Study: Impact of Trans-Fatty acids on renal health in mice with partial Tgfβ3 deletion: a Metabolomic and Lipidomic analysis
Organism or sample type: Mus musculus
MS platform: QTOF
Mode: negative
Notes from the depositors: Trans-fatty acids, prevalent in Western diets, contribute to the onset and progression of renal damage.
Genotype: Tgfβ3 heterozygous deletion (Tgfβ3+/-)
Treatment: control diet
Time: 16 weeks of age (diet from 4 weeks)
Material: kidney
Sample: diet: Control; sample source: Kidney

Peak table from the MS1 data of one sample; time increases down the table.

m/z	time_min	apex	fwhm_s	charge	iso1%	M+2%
465.980	0.92	2.1e3	6	1	38	66
128.959	0.92	2.0e3	11	-	-	-
218.982	0.92	1.9e3	13	-	-	-
399.922	0.92	1.9e3	4	-	-	-
596.319	0.92	1.6e3	11	-	-	-
303.945	0.92	1.4e3	5	-	-	-
227.072	0.92	1.3e3	10	-	-	-
407.280	0.92	1.3e3	8	-	-	-
183.938	0.92	1.2e3	4	-	-	-
453.284	0.92	1.2e3	7	-	-	-
234.976	0.92	1.1e3	5	-	-	-
176.979	0.92	1.1e3	31	-	-	-
218.907	0.92	1.1e3	4	-	-	-
290.968	0.92	9.7e2	5	-	-	-
136.910	0.93	2.4e3	16	-	-	-
260.977	0.93	1.6e3	5	-	-	-
342.005	0.93	1.3e3	11	-	-	-
391.962	0.93	1.2e3	5	-	-	-
331.980	0.93	1.2e3	12	-	-	-
280.062	0.93	1.1e3	5	-	-	-
236.971	0.93	1.1e3	6	-	-	-
274.991	0.93	1.1e3	5	-	-	-
240.061	0.93	1.1e3	27	-	-	-
402.026	0.93	9.8e2	13	-	-	-
539.999	0.93	9.3e2	5	-	-	-
481.975	0.93	8.9e2	7	-	-	-
556.268	0.97	1.9e3	15	1	41	-
188.949	0.97	1.2e3	19	-	-	-
292.983	0.97	1.1e3	27	-	-	-
342.983	0.97	9.4e2	8	-	-	-
349.202	0.98	1.8e3	11	-	-	-
594.303	0.98	1.0e3	13	-	-	-
235.926	1.00	1.5e3	25	-	-	-
353.231	1.00	1.5e3	19	-	-	-
102.933	1.00	1.1e3	43	-	-	-
255.105	1.00	1.1e3	10	-	-	-
351.218	1.02	2.7e3	15	1	27	-
152.979	1.02	2.6e3	52	-	-	-
293.987	1.02	2.0e3	212	-	-	-
484.176	1.02	1.9e3	8	-	-	-
532.268	1.02	1.9e3	22	1	46	-
331.027	1.02	1.3e3	99	-	-	-
528.166	1.02	1.2e3	5	-	-	-
558.119	1.03	3.5e3	6	1	31	-
459.205	1.03	1.7e3	6	-	-	-
295.993	1.03	1.6e3	101	-	-	-
123.005	1.03	1.5e3	39	-	-	-
387.239	1.03	1.4e3	5	-	-	-
166.995	1.03	1.4e3	72	-	-	-
485.181	1.03	1.0e3	7	-	-	-
327.033	1.03	1.0e3	44	-	-	-
529.168	1.03	9.8e2	4	-	-	-
503.167	1.03	9.0e2	7	-	-	-
236.105	1.05	1.9e3	5	-	-	-
221.155	1.05	1.8e3	5	-	-	-
195.139	1.05	1.3e3	5	-	-	-
551.086	1.05	1.3e3	42	-	-	-
221.975	1.05	1.0e3	12	-	-	-
211.021	1.07	1.8e3	112	-	-	-
248.966	1.07	9.6e2	12	-	-	-
296.992	1.07	9.0e2	152	-	-	-
154.975	1.08	3.6e3	180	-	-	-
264.966	1.08	3.4e3	241	-	-	-
287.223	1.08	1.0e3	9	-	-	-
262.859	1.08	1.0e3	101	-	-	-
269.124	1.10	2.9e3	7	-	-	-
456.010	1.10	9.4e2	25	-	-	-
310.986	1.10	9.0e2	36	-	-	-
108.989	1.12	2.5e3	62	-	-	-
348.096	1.12	1.1e3	16	-	-	-
159.982	1.12	8.9e2	41	-	-	-
220.976	1.13	3.4e3	510	-	-	-
533.023	1.13	1.7e3	178	-	-	-
217.861	1.13	1.3e3	38	-	-	-
455.264	1.13	1.2e3	24	-	-	-
299.936	1.15	2.6e3	148	-	-	-
307.856	1.15	1.4e3	41	-	-	-
330.031	1.17	2.0e3	126	-	-	-
367.249	1.17	1.2e3	18	-	-	-
371.207	1.17	1.0e3	5	-	-	-
402.976	1.17	9.3e2	176	-	-	-
456.146	1.18	2.1e3	9	-	-	-
540.273	1.18	1.9e3	18	-	-	-
427.193	1.18	1.1e3	10	-	-	-
218.868	1.18	9.9e2	56	-	-	-
393.114	1.18	9.5e2	13	-	-	-
249.151	1.18	9.4e2	5	-	-	-
311.963	1.18	9.3e2	42	-	-	-
254.981	1.20	2.6e3	6	-	-	-
379.211	1.20	1.4e3	12	-	-	-
401.192	1.20	1.3e3	10	-	-	-
580.324	1.20	1.3e3	18	1	45	-
387.286	1.20	1.1e3	5	-	-	-
256.012	1.20	1.1e3	122	-	-	-
544.966	1.20	9.2e2	50	-	-	-
375.951	1.22	2.8e3	148	-	-	-
283.137	1.22	2.5e3	7	-	-	-
313.238	1.22	2.3e3	23	-	-	-
403.048	1.22	2.3e3	99	-	-	-
154.991	1.22	1.4e3	10	-	-	-
